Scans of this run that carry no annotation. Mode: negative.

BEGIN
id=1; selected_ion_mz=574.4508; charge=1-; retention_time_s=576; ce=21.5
* 574.451 : 999
* 525.091 : 6
* 321.008 : 6
* 129.867 : 5
END

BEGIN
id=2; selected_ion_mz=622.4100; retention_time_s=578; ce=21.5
* 622.408 : 999
* 353.342 : 469
* 89.023 : 70
* 576.365 : 46
* 152.994 : 32
* 604.468 : 32
* 119.034 : 32
* 113.023 : 29
* 59.012 : 26
* 268.058 : 22
END

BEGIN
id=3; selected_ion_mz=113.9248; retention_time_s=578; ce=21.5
* 113.925 : 999
* 68.994 : 150
* 69.998 : 146
* 97.930 : 103
END

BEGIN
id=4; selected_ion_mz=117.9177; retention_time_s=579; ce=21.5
* 99.924 : 999
* 117.918 : 416
* 100.924 : 140
* 101.923 : 46
END

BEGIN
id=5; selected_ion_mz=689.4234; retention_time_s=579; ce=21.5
* 112.984 : 999
* 68.994 : 152
* 643.281 : 127
END

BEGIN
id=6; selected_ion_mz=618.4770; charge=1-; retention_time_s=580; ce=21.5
* 618.478 : 999
* 550.389 : 31
* 353.342 : 7
* 567.512 : 6
* 173.162 : 6
* 228.187 : 5
* 107.856 : 5
END

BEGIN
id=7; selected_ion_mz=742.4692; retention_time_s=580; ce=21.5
* 655.434 : 999
* 280.236 : 785
* 377.210 : 605
* 281.239 : 595
* 279.233 : 556
* 293.212 : 514
* 277.218 : 380
* 113.023 : 289
* 282.242 : 265
* 278.219 : 264
END

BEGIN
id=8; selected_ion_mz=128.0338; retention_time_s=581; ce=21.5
* 128.034 : 999
* 85.028 : 71
* 114.015 : 47
* 96.060 : 41
END

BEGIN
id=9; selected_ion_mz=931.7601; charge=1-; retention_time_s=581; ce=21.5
* 355.322 : 999
END

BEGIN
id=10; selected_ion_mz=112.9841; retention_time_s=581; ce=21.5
* 68.994 : 999
* 112.984 : 96
END

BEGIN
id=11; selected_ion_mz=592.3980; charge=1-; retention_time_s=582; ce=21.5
* 592.398 : 999
* 367.358 : 351
* 68.970 : 146
* 224.032 : 41
* 68.966 : 23
* 152.994 : 18
* 367.405 : 12
* 503.350 : 10
END

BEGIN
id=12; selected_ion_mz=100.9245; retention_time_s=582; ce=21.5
* 100.924 : 999
* 71.036 : 77
END

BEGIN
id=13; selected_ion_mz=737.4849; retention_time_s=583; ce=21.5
* 279.233 : 999
* 278.221 : 193
* 277.217 : 127
* 737.486 : 102
* 152.995 : 68
* 280.226 : 41
* 458.266 : 37
* 82.059 : 37
* 476.275 : 25
* 162.892 : 20
END

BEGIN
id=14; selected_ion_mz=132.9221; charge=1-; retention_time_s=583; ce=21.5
* 115.919 : 999
* 132.922 : 209
* 100.932 : 102
* 116.919 : 47
END

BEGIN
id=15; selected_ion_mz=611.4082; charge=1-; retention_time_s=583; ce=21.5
* 611.415 : 999
* 491.371 : 169
* 524.370 : 108
* 67.936 : 68
* 151.038 : 35
* 152.995 : 33
* 59.012 : 31
* 144.150 : 28
* 122.040 : 28
* 335.749 : 27
END

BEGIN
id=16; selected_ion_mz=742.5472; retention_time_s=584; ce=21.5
* 742.554 : 999
* 293.212 : 259
* 655.435 : 139
* 113.023 : 108
* 377.210 : 97
* 269.248 : 80
* 280.236 : 77
* 279.233 : 64
* 281.239 : 57
* 277.217 : 53
END

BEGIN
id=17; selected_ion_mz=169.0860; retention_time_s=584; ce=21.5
* 125.096 : 999
* 169.086 : 393
* 71.049 : 63
* 97.064 : 49
* 94.979 : 44
* 124.832 : 42
* 121.918 : 40
END

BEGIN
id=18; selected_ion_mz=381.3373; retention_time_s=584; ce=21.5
* 381.337 : 999
* 106.086 : 17
* 83.979 : 13
* 62.996 : 12
END

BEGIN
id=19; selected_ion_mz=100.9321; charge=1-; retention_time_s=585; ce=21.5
* 100.932 : 999
* 68.991 : 58
* 68.987 : 42
END

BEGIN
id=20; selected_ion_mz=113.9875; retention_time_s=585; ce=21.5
* 68.994 : 999
* 69.998 : 980
* 97.930 : 675
* 113.987 : 241
* 59.049 : 41
END

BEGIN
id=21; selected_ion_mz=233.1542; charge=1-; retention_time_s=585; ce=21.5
* 233.154 : 999
* 188.942 : 24
* 83.048 : 16
* 219.100 : 14
* 115.003 : 13
* 145.013 : 10
* 219.119 : 10
* 173.006 : 9
* 73.922 : 6
END

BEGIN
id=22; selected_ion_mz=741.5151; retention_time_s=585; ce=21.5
* 280.236 : 999
* 279.233 : 928
* 281.239 : 671
* 277.217 : 660
* 275.201 : 614
* 255.233 : 339
* 253.217 : 255
* 152.995 : 233
* 282.242 : 230
* 283.228 : 124
END

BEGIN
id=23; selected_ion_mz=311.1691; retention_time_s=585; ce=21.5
* 311.169 : 999
* 174.955 : 26
* 158.975 : 25
* 51.910 : 15
* 58.030 : 14
END

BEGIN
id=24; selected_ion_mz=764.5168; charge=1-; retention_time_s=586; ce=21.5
* 718.511 : 999
* 279.233 : 940
* 277.217 : 842
* 278.221 : 173
* 89.023 : 172
* 438.395 : 155
* 179.055 : 125
* 119.033 : 83
* 101.023 : 64
* 502.259 : 54
END

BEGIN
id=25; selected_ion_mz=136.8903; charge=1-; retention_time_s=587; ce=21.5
* 136.890 : 999
* 93.033 : 51
* 93.044 : 44
* 87.122 : 10
* 57.962 : 9
* 93.049 : 9
END

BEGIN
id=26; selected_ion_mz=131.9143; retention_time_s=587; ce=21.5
* 115.919 : 999
* 99.924 : 68
* 100.932 : 59
END

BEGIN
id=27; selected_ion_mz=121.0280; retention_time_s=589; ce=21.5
* 121.028 : 999
* 94.028 : 22
* 119.137 : 16
* 92.040 : 14
END

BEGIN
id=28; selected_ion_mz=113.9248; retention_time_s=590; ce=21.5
* 113.925 : 999
* 68.994 : 216
* 69.998 : 191
* 97.930 : 98
END

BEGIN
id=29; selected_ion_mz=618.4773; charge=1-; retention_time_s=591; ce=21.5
* 618.477 : 999
* 402.755 : 21
* 366.439 : 19
* 248.871 : 18
END

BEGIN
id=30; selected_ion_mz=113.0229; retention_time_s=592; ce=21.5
* 68.994 : 999
END

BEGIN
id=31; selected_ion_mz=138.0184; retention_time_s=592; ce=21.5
* 138.018 : 999
* 108.020 : 113
* 98.914 : 65
* 131.831 : 56
* 119.927 : 56
* 118.146 : 54
END

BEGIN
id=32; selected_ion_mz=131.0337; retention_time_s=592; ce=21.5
* 113.925 : 999
* 99.924 : 598
* 87.043 : 325
* 131.034 : 146
* 90.034 : 88
* 120.960 : 81
* 85.065 : 80
END

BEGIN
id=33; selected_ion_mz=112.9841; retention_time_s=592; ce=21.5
* 68.994 : 999
* 112.984 : 104
END

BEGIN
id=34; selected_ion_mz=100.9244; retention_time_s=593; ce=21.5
* 100.925 : 999
* 56.062 : 18
* 85.041 : 16
* 86.957 : 16
END

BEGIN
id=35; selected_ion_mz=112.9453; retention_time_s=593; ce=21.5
* 68.994 : 999
END

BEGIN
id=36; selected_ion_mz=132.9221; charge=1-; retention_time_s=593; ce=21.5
* 115.919 : 999
* 132.922 : 203
* 100.932 : 54
* 116.920 : 49
END

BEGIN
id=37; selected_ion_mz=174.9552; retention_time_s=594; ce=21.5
* 146.960 : 999
* 174.955 : 268
END

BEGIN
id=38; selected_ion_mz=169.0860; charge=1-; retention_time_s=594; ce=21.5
* 125.096 : 999
* 169.086 : 282
* 71.049 : 71
* 127.118 : 51
END

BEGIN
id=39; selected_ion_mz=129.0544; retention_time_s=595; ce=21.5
* 85.028 : 999
* 101.023 : 411
* 74.911 : 320
END

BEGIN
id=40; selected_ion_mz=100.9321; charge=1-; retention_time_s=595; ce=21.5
* 100.932 : 999
* 70.608 : 47
* 70.612 : 15
END

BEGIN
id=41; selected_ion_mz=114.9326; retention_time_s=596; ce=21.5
* 114.933 : 999
* 99.924 : 634
* 68.994 : 309
* 97.930 : 109
END

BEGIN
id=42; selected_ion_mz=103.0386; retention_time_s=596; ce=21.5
* 57.033 : 999
* 103.039 : 388
* 100.925 : 321
* 76.050 : 130
END

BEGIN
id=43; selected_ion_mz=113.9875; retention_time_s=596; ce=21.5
* 68.994 : 999
* 69.998 : 848
* 97.930 : 167
* 113.988 : 156
* 59.049 : 41
END

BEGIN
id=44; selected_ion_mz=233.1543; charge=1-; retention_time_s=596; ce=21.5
* 233.154 : 999
* 83.049 : 15
* 54.001 : 15
* 102.876 : 14
* 89.993 : 14
END

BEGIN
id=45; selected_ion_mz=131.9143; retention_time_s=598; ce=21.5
* 115.919 : 999
* 99.924 : 103
* 70.608 : 80
* 100.932 : 44
* 70.604 : 42
END

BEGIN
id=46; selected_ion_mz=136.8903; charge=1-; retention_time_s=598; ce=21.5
* 136.890 : 999
* 93.033 : 180
* 93.044 : 85
* 123.159 : 51
* 88.957 : 48
END

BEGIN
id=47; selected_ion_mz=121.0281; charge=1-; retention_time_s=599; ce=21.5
* 121.028 : 999
* 69.751 : 159
* 69.755 : 34
* 97.265 : 20
* 101.141 : 15
* 106.487 : 14
* 80.617 : 13
END

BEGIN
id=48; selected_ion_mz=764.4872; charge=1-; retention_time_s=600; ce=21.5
* 764.488 : 999
* 279.233 : 950
* 277.217 : 856
* 718.508 : 116
* 413.210 : 55
* 84.945 : 54
* 700.730 : 44
* 504.477 : 44
* 370.667 : 40
* 454.021 : 39
END

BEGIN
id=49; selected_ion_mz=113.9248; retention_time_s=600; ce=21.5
* 113.925 : 999
* 69.998 : 886
* 68.994 : 819
* 71.085 : 88
* 97.930 : 79
* 71.081 : 40
* 51.995 : 22
* 75.086 : 22
END

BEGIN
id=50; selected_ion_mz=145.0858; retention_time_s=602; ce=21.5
* 115.919 : 999
* 100.932 : 366
* 116.919 : 106
* 116.927 : 40
* 99.924 : 39
* 101.932 : 39
* 101.059 : 21
END

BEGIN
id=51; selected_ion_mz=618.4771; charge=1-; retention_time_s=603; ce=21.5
* 618.477 : 999
* 70.928 : 94
* 417.434 : 19
* 50.976 : 17
* 492.566 : 16
* 98.924 : 14
* 269.005 : 14
END

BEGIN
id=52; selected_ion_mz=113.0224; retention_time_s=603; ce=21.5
* 68.994 : 999
END

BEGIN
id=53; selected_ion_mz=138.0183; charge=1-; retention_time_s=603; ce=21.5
* 138.018 : 999
* 108.020 : 89
* 96.927 : 51
* 65.064 : 49
* 56.995 : 49
* 52.974 : 46
END

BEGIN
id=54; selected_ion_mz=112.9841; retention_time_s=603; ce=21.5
* 68.994 : 999
* 112.984 : 104
END

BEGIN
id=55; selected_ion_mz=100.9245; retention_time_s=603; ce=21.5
* 100.925 : 999
* 58.003 : 18
END

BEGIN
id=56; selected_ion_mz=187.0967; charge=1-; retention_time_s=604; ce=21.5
* 187.097 : 999
* 125.096 : 468
* 159.893 : 122
* 70.926 : 99
* 143.897 : 95
* 158.892 : 84
* 142.897 : 70
* 70.931 : 69
* 113.925 : 44
* 99.924 : 44
END

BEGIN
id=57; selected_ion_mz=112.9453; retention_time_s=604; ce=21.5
* 68.994 : 999
* 69.033 : 23
END

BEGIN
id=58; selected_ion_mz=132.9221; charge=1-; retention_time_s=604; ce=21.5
* 115.919 : 999
* 132.922 : 182
* 100.932 : 59
* 116.919 : 46
END

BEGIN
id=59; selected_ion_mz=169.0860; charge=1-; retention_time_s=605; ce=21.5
* 125.096 : 999
* 169.086 : 340
* 71.196 : 277
* 71.199 : 132
* 127.340 : 69
* 108.735 : 62
* 123.656 : 61
* 85.782 : 59
* 82.950 : 55
* 54.542 : 55
END

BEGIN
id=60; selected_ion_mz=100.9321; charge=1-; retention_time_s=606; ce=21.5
* 100.932 : 999
* 63.884 : 6
END

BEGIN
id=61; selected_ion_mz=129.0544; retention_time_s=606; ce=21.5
* 122.884 : 999
* 129.054 : 967
* 105.042 : 860
* 117.922 : 803
END

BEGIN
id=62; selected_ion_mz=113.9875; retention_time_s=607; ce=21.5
* 68.994 : 999
* 69.998 : 793
* 113.987 : 186
* 97.930 : 116
* 103.117 : 32
* 57.033 : 27
END

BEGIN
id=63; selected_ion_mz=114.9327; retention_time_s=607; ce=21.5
* 114.933 : 999
* 99.924 : 642
* 68.994 : 271
* 97.930 : 114
* 52.980 : 28
END

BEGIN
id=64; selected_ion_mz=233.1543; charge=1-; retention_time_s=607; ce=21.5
* 233.154 : 999
* 52.924 : 16
* 126.994 : 15
* 218.197 : 15
END

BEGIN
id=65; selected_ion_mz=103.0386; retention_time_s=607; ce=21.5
* 57.033 : 999
* 100.924 : 355
* 59.049 : 335
* 103.039 : 325
END

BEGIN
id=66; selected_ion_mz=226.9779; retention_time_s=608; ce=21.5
* 112.984 : 999
* 68.994 : 76
END

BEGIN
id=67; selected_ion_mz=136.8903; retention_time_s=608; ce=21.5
* 136.890 : 999
* 93.033 : 143
* 93.044 : 54
* 55.937 : 42
* 110.065 : 35
* 127.893 : 33
END

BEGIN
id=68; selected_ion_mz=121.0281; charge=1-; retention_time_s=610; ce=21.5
* 121.028 : 999
* 69.751 : 148
* 69.756 : 24
* 52.812 : 12
* 50.598 : 11
* 53.039 : 11
* 89.704 : 11
END

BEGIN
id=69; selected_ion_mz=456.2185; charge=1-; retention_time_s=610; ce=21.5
* 411.220 : 999
* 70.075 : 800
* 99.924 : 703
* 144.922 : 420
* 115.919 : 353
* 100.932 : 174
* 321.928 : 119
* 344.222 : 113
* 50.936 : 87
END

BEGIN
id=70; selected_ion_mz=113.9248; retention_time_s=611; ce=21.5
* 113.925 : 999
* 68.994 : 870
* 69.998 : 754
* 97.930 : 110
END

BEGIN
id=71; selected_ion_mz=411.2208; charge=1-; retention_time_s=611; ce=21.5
* 411.221 : 999
* 116.927 : 47
* 368.876 : 19
* 293.978 : 19
* 59.042 : 17
END

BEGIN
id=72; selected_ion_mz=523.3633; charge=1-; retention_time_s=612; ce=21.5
* 408.708 : 999
* 387.693 : 895
* 132.163 : 879
* 173.973 : 733
* 100.035 : 645
END

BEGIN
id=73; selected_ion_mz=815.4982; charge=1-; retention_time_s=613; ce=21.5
* 815.498 : 999
* 245.196 : 18
* 63.926 : 16
* 118.976 : 15
* 82.972 : 15
END

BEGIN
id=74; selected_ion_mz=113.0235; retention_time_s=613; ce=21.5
* 68.994 : 999
END

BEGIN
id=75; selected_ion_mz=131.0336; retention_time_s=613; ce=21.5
* 113.925 : 999
* 99.924 : 489
* 87.044 : 363
* 131.034 : 230
* 85.064 : 119
END

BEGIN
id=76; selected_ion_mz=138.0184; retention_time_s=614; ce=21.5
* 138.018 : 999
* 108.021 : 69
* 111.060 : 54
* 94.908 : 51
END

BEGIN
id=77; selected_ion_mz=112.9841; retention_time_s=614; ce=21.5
* 68.994 : 999
* 112.984 : 103
END

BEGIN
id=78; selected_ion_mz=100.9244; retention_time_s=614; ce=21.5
* 100.924 : 999
* 59.920 : 19
* 58.058 : 18
END

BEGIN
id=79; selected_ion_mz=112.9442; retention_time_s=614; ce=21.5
* 68.994 : 999
END

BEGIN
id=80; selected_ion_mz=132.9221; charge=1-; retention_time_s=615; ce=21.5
* 115.919 : 999
* 132.922 : 202
* 100.932 : 59
* 116.920 : 43
END

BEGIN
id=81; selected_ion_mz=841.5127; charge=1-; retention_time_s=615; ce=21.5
* 841.513 : 999
* 781.519 : 36
* 219.253 : 16
* 652.483 : 15
* 535.458 : 15
* 631.413 : 15
* 823.863 : 14
* 324.819 : 14
END

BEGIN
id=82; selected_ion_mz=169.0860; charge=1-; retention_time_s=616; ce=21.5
* 125.096 : 999
* 169.086 : 395
* 70.801 : 326
* 133.215 : 62
* 74.699 : 58
* 65.173 : 56
* 99.786 : 54
* 114.283 : 52
* 53.087 : 49
* 62.396 : 47
END

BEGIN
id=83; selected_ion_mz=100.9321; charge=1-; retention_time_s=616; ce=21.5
* 100.932 : 999
* 58.047 : 6
END

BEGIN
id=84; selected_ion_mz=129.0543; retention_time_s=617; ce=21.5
* 129.055 : 999
* 99.924 : 726
* 85.028 : 723
* 53.925 : 486
* 68.069 : 434
END

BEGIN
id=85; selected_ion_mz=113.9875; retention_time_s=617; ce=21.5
* 68.994 : 999
* 69.998 : 891
* 113.987 : 163
* 97.930 : 104
END

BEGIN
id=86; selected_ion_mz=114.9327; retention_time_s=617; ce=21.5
* 114.933 : 999
* 99.924 : 685
* 68.994 : 345
* 97.930 : 117
* 52.989 : 34
* 60.982 : 30
END

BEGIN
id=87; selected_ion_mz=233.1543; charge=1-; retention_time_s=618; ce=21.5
* 233.154 : 999
* 219.091 : 41
* 199.796 : 15
* 142.928 : 15
* 83.048 : 13
END

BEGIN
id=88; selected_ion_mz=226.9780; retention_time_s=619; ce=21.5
* 112.984 : 999
* 68.994 : 50
END

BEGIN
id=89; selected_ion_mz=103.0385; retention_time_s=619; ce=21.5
* 69.093 : 999
* 69.089 : 697
* 57.033 : 501
* 103.038 : 219
* 100.925 : 141
* 59.049 : 89
END

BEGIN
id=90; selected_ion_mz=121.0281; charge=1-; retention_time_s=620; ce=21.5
* 121.028 : 999
* 69.229 : 395
* 97.265 : 24
* 97.270 : 21
* 69.780 : 19
* 101.259 : 18
* 105.922 : 17
* 101.743 : 17
END

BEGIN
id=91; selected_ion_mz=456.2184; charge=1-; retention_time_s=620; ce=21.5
* 411.221 : 999
* 99.924 : 731
* 144.922 : 381
* 115.919 : 380
* 100.932 : 133
* 148.174 : 132
* 367.125 : 129
* 433.982 : 128
* 88.008 : 99
END

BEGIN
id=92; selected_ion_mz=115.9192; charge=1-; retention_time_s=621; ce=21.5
* 115.919 : 999
* 99.924 : 109
END

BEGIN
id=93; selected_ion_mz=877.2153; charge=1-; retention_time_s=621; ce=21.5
* 91.021 : 999
* 223.028 : 806
* 165.040 : 710
* 239.058 : 582
* 297.047 : 198
* 339.726 : 107
* 505.697 : 105
* 149.009 : 105
* 146.937 : 104
* 405.731 : 102
END

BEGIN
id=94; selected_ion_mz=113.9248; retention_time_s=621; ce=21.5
* 69.998 : 999
* 68.994 : 961
* 113.925 : 790
* 63.092 : 48
* 81.887 : 46
* 63.031 : 42
END

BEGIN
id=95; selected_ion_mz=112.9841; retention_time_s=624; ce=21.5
* 68.994 : 999
* 112.984 : 98
END

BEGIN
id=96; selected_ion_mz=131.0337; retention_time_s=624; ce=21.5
* 113.925 : 999
* 87.044 : 550
* 131.034 : 536
* 99.924 : 366
END

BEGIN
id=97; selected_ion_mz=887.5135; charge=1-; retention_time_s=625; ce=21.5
* 112.984 : 999
* 68.994 : 162
END

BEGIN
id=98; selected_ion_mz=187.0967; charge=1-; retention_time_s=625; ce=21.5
* 187.097 : 999
* 125.096 : 448
* 70.926 : 92
* 159.892 : 69
* 158.892 : 49
* 143.898 : 42
* 142.897 : 35
* 126.099 : 21
* 169.086 : 19
* 144.985 : 16
END

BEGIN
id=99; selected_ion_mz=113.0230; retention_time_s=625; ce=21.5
* 68.994 : 999
END

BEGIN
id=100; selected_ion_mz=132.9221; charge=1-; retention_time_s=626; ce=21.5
* 115.919 : 999
* 132.922 : 194
* 100.932 : 50
* 116.919 : 39
END

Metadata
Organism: Solanum lycopersicum
Mass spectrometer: Thermo Q Exactive Plus Orbitrap
Material: roots
Extract: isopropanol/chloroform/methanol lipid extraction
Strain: Moneymaker
Method: C30 reversed phase, negative mode
Treatment: hypoxia (48 h waterlogging)
Sample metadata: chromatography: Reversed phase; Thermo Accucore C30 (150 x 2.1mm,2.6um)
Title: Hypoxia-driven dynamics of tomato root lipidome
